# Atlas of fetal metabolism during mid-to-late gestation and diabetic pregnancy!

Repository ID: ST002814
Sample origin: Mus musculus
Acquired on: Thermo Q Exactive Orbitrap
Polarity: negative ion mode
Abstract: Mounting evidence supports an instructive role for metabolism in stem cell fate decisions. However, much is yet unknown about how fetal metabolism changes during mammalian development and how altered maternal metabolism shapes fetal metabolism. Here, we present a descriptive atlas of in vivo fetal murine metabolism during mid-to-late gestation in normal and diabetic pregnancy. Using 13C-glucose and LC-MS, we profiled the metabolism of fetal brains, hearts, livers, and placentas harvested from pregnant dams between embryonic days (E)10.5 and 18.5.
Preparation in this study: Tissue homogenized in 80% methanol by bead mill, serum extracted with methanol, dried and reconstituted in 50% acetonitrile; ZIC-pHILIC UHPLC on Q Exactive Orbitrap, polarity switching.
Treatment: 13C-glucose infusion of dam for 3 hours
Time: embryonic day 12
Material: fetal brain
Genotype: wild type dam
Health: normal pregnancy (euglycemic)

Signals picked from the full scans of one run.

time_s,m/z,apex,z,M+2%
609,318.0922,3.6e4,-,-
609,88.9764,3.6e4,-,-
609,152.7865,3.6e4,-,-
609,203.0417,3.2e4,-,-
609,156.0032,2.8e4,-,-
609,184.0596,2.8e4,-,-
609,977.1935,2.7e4,2,-
609,307.1494,2.6e4,-,-
609,630.1149,2.2e4,-,-
609,304.0591,2.0e4,-,-
609,622.1253,1.9e4,-,-
609,682.1080,1.6e4,-,-
609,623.1229,1.5e4,-,-
609,185.0265,1.4e4,-,-
609,281.2471,1.3e4,-,-
609,77.0128,1.3e4,-,-
613,588.0713,2.1e5,1,10
613,353.0024,1.8e5,-,-
613,371.5360,1.5e5,2,-
613,175.9968,5.6e4,-,-
613,267.0371,5.4e4,-,-
613,254.9801,5.0e4,-,-
613,132.9931,4.8e4,-,-
613,182.8975,4.6e4,-,-
613,293.5324,4.4e4,-,-
613,275.0867,3.0e4,-,-
613,184.9509,2.9e4,-,-
613,205.0335,2.4e4,-,-
613,138.9856,2.2e4,-,-
613,113.0590,1.3e4,-,-
613,94.9820,1.1e4,-,-
616,744.0796,1.8e5,1,11
616,356.3851,1.2e5,3,-
616,200.9636,1.1e5,-,-
616,209.9742,1.1e5,-,-
616,262.9518,1.1e5,-,-
616,270.9375,1.0e5,-,-
616,182.9905,9.0e4,-,-
616,182.9542,9.0e4,-,-
616,287.9516,7.5e4,-,-
616,304.5513,6.8e4,-,-
616,110.9682,6.7e4,-,-
616,366.9245,5.3e4,-,-
616,465.9793,4.4e4,-,-
616,554.1195,3.9e4,-,-
616,269.9412,2.6e4,-,-
616,171.9087,2.4e4,-,-
616,208.9451,2.4e4,-,-
616,211.9700,2.1e4,-,-
616,128.9661,1.9e4,-,-
616,671.1160,1.9e4,-,-
616,290.9449,1.8e4,-,-
616,152.5328,1.6e4,-,-
616,267.2879,1.6e4,-,-
616,185.0551,1.3e4,-,-
616,142.0855,1.0e4,-,-
616,145.0851,9.4e3,-,-
619,261.0713,2.4e5,1,-
619,204.9972,1.7e5,-,-
619,186.9632,1.3e5,-,-
619,201.1340,9.4e4,-,-
619,714.2401,5.8e4,-,-
619,88.9772,4.7e4,-,-
619,300.0377,3.9e4,-,-
619,88.9893,3.1e4,-,-
619,289.9474,3.0e4,-,-
619,304.0773,2.1e4,-,-
619,340.9284,2.0e4,-,-
619,274.9795,1.8e4,-,-
619,546.0718,1.8e4,-,-
619,184.8929,1.7e4,-,-
619,150.9605,1.5e4,-,-
619,116.9811,1.3e4,-,-
619,189.0388,1.1e4,-,-
623,247.0556,1.1e5,-,-
623,246.0604,1.0e5,-,-
623,169.9834,9.2e4,-,-
623,208.9358,6.1e4,-,-
623,228.9194,5.1e4,-,-
623,244.9509,3.8e4,-,-
623,182.9286,3.5e4,-,-
623,390.9791,2.6e4,-,-
623,96.9544,2.3e4,-,-
623,243.4706,2.1e4,-,-
623,184.9678,1.7e4,-,-
623,228.0496,1.4e4,-,-
626,118.9402,2.3e5,-,-
626,252.9132,1.3e5,-,-
626,344.0272,1.1e5,-,-
626,216.9168,8.1e4,-,-
626,267.9510,6.9e4,-,-
626,308.0462,6.7e4,-,-
626,158.9326,5.7e4,-,-
626,176.9248,4.9e4,-,-
626,395.0853,3.8e4,-,-
626,152.9157,2.7e4,-,-
626,136.9381,2.4e4,-,-
626,136.9508,2.4e4,-,-
626,401.0481,2.2e4,-,-
626,229.0451,2.2e4,-,-
626,180.9796,2.1e4,-,-
626,180.9410,1.9e4,-,-
629,116.9267,1.3e5,-,-
629,196.9299,8.5e4,-,-
629,182.9550,8.0e4,-,-
629,282.9515,7.5e4,-,-
629,195.9251,7.3e4,-,-
629,143.9137,6.7e4,-,-
629,348.9006,6.5e4,-,-
629,96.9485,6.5e4,-,-
629,254.9022,5.0e4,-,-
629,306.9961,4.9e4,-,-
629,97.9577,4.3e4,-,-
629,96.9330,3.6e4,-,-
629,272.9204,3.1e4,-,-
629,304.9802,2.5e4,-,-
629,238.8901,2.4e4,-,-
629,175.9354,2.1e4,-,-
629,285.9614,1.6e4,-,-
629,306.0453,1.5e4,-,-
632,254.9895,9.0e4,1,-
632,182.9872,8.1e4,-,-
632,352.9564,7.2e4,-,-
632,272.9128,6.3e4,-,-
632,275.0159,3.3e4,-,-
632,273.0003,2.9e4,-,-
632,232.9779,1.3e4,-,-
632,188.0914,1.1e4,-,-
636,230.9621,9.3e4,-,-
636,586.0571,5.1e4,-,-
636,580.9313,3.9e4,-,-
636,624.8857,2.9e4,-,-
636,392.9011,2.8e4,-,-
636,512.9185,2.3e4,-,-
636,445.0241,2.1e4,-,-
636,564.9078,1.8e4,-,-
636,152.0336,1.4e4,-,-
636,359.0001,1.4e4,-,-
639,487.9749,2.0e5,1,9
639,493.9428,1.4e5,2,-
639,191.0074,1.0e5,-,-
639,252.9587,8.9e4,-,-
639,507.9371,8.5e4,1,-
639,520.9037,7.4e4,-,-
639,240.9753,7.1e4,-,-
639,290.9660,7.0e4,-,-
639,111.0182,6.1e4,-,-
639,265.4658,6.0e4,2,-
639,602.9005,5.8e4,1,-
639,542.9257,5.6e4,-,-
639,253.4657,5.4e4,2,-
639,509.9437,4.9e4,1,-
639,273.4632,4.7e4,-,-
639,522.9378,4.6e4,1,-
639,158.9231,4.5e4,-,-
639,323.0265,4.5e4,-,-
639,553.9176,3.8e4,2,-
639,505.4312,3.8e4,1,-
639,200.9917,2.8e4,-,-
639,560.9349,2.6e4,-,-
639,542.8853,2.4e4,-,-
639,406.0022,2.4e4,-,-
639,463.9963,2.3e4,-,-
639,501.9313,2.0e4,-,-
639,496.4505,1.9e4,-,-
639,408.0092,1.8e4,-,-
639,447.0312,1.7e4,-,-
639,173.0436,1.6e4,-,-
639,344.9751,1.5e4,-,-
639,260.9656,1.3e4,-,-
642,176.0175,1.6e5,-,-
642,85.0277,1.4e5,-,-
642,131.0242,1.1e5,-,-
642,526.9065,8.2e4,1,-
642,190.9477,7.5e4,-,-
642,177.0211,6.6e4,-,-
642,192.9964,5.5e4,-,-
642,192.0120,4.9e4,-,-
642,86.0310,4.1e4,-,-
642,191.0554,3.8e4,-,-
642,191.0379,3.8e4,-,-
642,254.4687,3.6e4,-,-
642,192.0285,2.9e4,-,-
642,547.9326,2.7e4,-,-
642,310.9658,2.3e4,-,-
642,191.9504,2.0e4,-,-
642,182.9976,1.9e4,-,-
642,607.0760,1.8e4,-,-
642,192.9533,1.8e4,-,-
642,220.5031,1.8e4,-,-
642,247.0081,1.7e4,-,-
642,360.0221,1.5e4,-,-
642,694.0447,1.5e4,-,-
642,133.0165,1.4e4,-,-
642,607.9215,1.4e4,-,-
642,299.9539,1.3e4,-,-
642,142.9943,1.2e4,-,-
646,112.0103,2.2e5,-,-
646,372.9682,1.8e5,1,28
646,366.0242,1.7e5,1,16
646,212.9874,1.5e5,1,27
646,230.9980,1.4e5,1,26
646,87.0068,1.3e5,-,-
646,113.0136,1.3e5,-,-
646,182.9353,1.0e5,-,-
646,293.9956,1.0e5,1,96
646,604.0662,8.1e4,1,30
646,371.9722,5.5e4,-,-
646,217.0140,4.6e4,-,-
646,114.0171,3.5e4,-,-
646,184.9322,3.5e4,-,-
646,234.9820,3.3e4,-,-
646,369.0340,3.3e4,-,-
646,300.9490,3.2e4,-,-
646,136.0134,3.0e4,-,-
646,310.9766,2.7e4,-,-
646,526.9245,2.5e4,-,-
646,450.9455,2.1e4,-,-
646,218.0177,1.4e4,-,-
646,100.0207,1.2e4,-,-
646,216.0185,1.1e4,-,-
649,190.9909,1.6e5,1,-
649,262.0553,1.0e5,-,-
649,212.9999,9.7e4,-,-
649,191.0900,8.3e4,-,-
649,191.0250,7.8e4,-,-
649,168.9892,4.2e4,-,-
649,182.5078,3.8e4,2,-
649,215.0071,3.4e4,-,-
649,214.0032,3.3e4,-,-
649,88.0101,2.6e4,-,-
649,246.9756,2.2e4,-,-
649,308.9764,1.9e4,-,-
649,372.0444,1.9e4,-,-
649,155.0696,1.1e4,-,-
652,191.0460,1.8e5,-,-
652,341.9966,6.9e4,1,-
652,192.0499,4.8e4,-,-
652,193.0543,4.8e4,-,-
652,252.9802,3.2e4,-,-
652,154.9636,2.2e4,-,-
652,176.9342,2.1e4,-,-
652,169.0853,1.9e4,-,-
652,244.0448,1.9e4,-,-
652,332.9584,1.2e4,-,-
652,170.4938,1.0e4,-,-
652,235.9855,9.7e3,-,-
656,175.0230,1.0e5,-,-
656,402.0085,8.2e4,-,-
656,260.4735,7.8e4,2,-
656,345.0068,4.9e4,-,-
656,209.0076,4.0e4,-,-
656,493.4500,3.4e4,-,-
656,272.9711,2.9e4,-,-
656,486.9904,1.4e4,-,-
656,240.4833,1.1e4,-,-
656,77.0128,1.1e4,-,-
656,155.1060,1.1e4,-,-
659,503.9427,2.2e5,-,-
659,264.9737,1.1e5,2,-
659,183.0026,7.7e4,-,-
659,191.0865,7.0e4,-,-
659,139.0130,6.0e4,-,-
659,252.4671,3.8e4,-,-
659,300.4562,3.7e4,-,-
659,505.9449,3.0e4,-,-
659,205.0332,3.0e4,-,-
659,579.9505,2.6e4,-,-
659,525.9397,1.9e4,-,-
659,128.0699,1.5e4,-,-
659,601.9186,1.4e4,-,-
663,402.0536,6.3e4,-,-
663,503.9575,6.1e4,-,-
663,130.0310,3.2e4,-,-
663,521.9534,3.0e4,-,-
663,601.9330,1.7e4,-,-
663,249.1435,1.5e4,-,-
663,151.0382,9.4e3,-,-
666,304.0593,9.5e4,-,-
666,286.0665,6.1e4,-,-
666,326.0585,5.8e4,-,-
666,182.8965,4.9e4,-,-
666,525.9227,3.7e4,-,-
666,248.0218,2.4e4,-,-
666,348.0403,2.2e4,-,-
666,189.1231,2.2e4,-,-
666,99.0068,1.1e4,-,-
669,184.9334,2.6e4,-,-
669,462.0638,2.1e4,-,-
669,368.9970,1.4e4,-,-
669,238.9091,1.3e4,-,-
669,549.9356,9.9e3,-,-
673,422.0851,1.1e5,1,-
673,182.9372,7.5e4,-,-
673,161.0072,3.6e4,-,-
673,216.9266,3.3e4,-,-
673,464.0950,3.0e4,1,-
673,251.0397,2.0e4,-,-
673,305.0456,1.1e4,-,-
673,126.0290,1.1e4,-,-
673,178.0241,9.8e3,-,-
676,131.0807,1.1e5,-,-
676,247.9619,8.7e4,-,-
676,116.9811,5.0e4,-,-
676,336.0553,3.5e4,-,-
676,149.9847,3.3e4,-,-
676,386.0312,2.8e4,-,-
676,180.9505,2.1e4,-,-
676,210.0029,1.5e4,-,-
676,94.9819,9.7e3,-,-
680,196.9270,2.4e4,-,-
680,286.0115,2.3e4,-,-
680,197.0075,1.8e4,-,-
680,296.0065,1.7e4,-,-
680,134.9236,1.1e4,-,-
683,238.8685,1.8e5,-,-
683,237.8695,1.6e5,-,-
683,234.8705,1.5e5,-,-
683,239.8698,9.6e4,-,-
683,242.8712,9.6e4,-,-
683,236.8688,9.2e4,-,-
683,182.9544,8.4e4,-,-
683,162.8915,5.7e4,-,-
683,160.8907,3.9e4,-,-
683,159.8921,3.7e4,-,-
683,156.8930,3.6e4,-,-
683,318.8461,3.4e4,-,-
683,161.8922,2.6e4,-,-
683,164.8936,2.5e4,-,-
683,315.8465,2.4e4,-,-
683,184.9526,2.3e4,-,-
683,316.8456,2.2e4,-,-
683,158.8912,2.1e4,-,-
683,312.8474,2.0e4,-,-
683,314.8459,1.5e4,-,-
683,317.8463,1.4e4,-,-
683,260.8909,1.1e4,-,-
683,320.8485,1.1e4,-,-
683,241.8685,1.0e4,-,-
687,360.9687,3.7e4,-,-
687,302.0500,3.2e4,-,-
687,127.0131,1.6e4,-,-
687,414.8851,1.3e4,-,-
687,408.8875,1.1e4,-,-
687,269.2472,1.1e4,-,-
687,94.9545,1.0e4,-,-
690,289.0083,4.4e4,-,-
690,156.0031,3.8e4,-,-
690,182.9450,2.6e4,-,-
690,159.1010,9.5e3,-,-
694,218.0289,2.2e5,-,-
694,585.0435,9.4e4,1,-
694,582.0334,7.7e4,1,-
694,601.0062,7.4e4,1,-
694,219.0322,6.6e4,-,-
694,220.0356,5.1e4,-,-
694,168.9892,4.1e4,-,-
694,174.0388,3.4e4,-,-
694,252.9228,3.1e4,-,-
694,182.9296,2.7e4,-,-
694,622.9884,2.7e4,-,-
694,584.0399,2.5e4,-,-
694,113.0226,1.9e4,-,-
694,497.0624,1.7e4,-,-
694,166.0127,1.3e4,-,-
694,234.9120,1.1e4,-,-
694,330.8996,1.0e4,-,-
697,187.1186,1.8e4,-,-
697,546.9585,1.5e4,-,-
697,182.9258,1.3e4,-,-
701,271.4714,1.3e5,2,-
701,233.0287,9.8e4,-,-
701,182.8981,4.2e4,-,-
701,565.9289,4.0e4,1,-
701,145.0123,3.7e4,-,-
701,235.0354,3.5e4,-,-
701,234.0321,3.4e4,-,-
701,236.0387,3.4e4,-,-
701,559.9259,2.4e4,-,-
701,272.4694,2.0e4,-,-
701,403.5556,1.8e4,-,-
701,526.9966,1.5e4,-,-
701,220.5032,1.3e4,-,-
701,274.8707,1.3e4,-,-
701,587.9123,1.2e4,-,-
701,313.0023,1.1e4,-,-
701,362.0486,1.0e4,-,-
701,548.9647,9.7e3,-,-
704,196.8932,3.5e4,-,-
704,159.1121,3.3e4,-,-
704,182.9974,1.8e4,-,-
704,808.1185,1.6e4,-,-
704,663.9089,1.0e4,-,-
704,126.0543,9.3e3,-,-
708,171.0281,8.8e4,-,-
708,173.0348,4.5e4,-,-
708,172.0313,2.6e4,-,-
708,127.0382,2.2e4,-,-
708,116.9222,1.4e4,-,-
708,163.9973,1.3e4,-,-
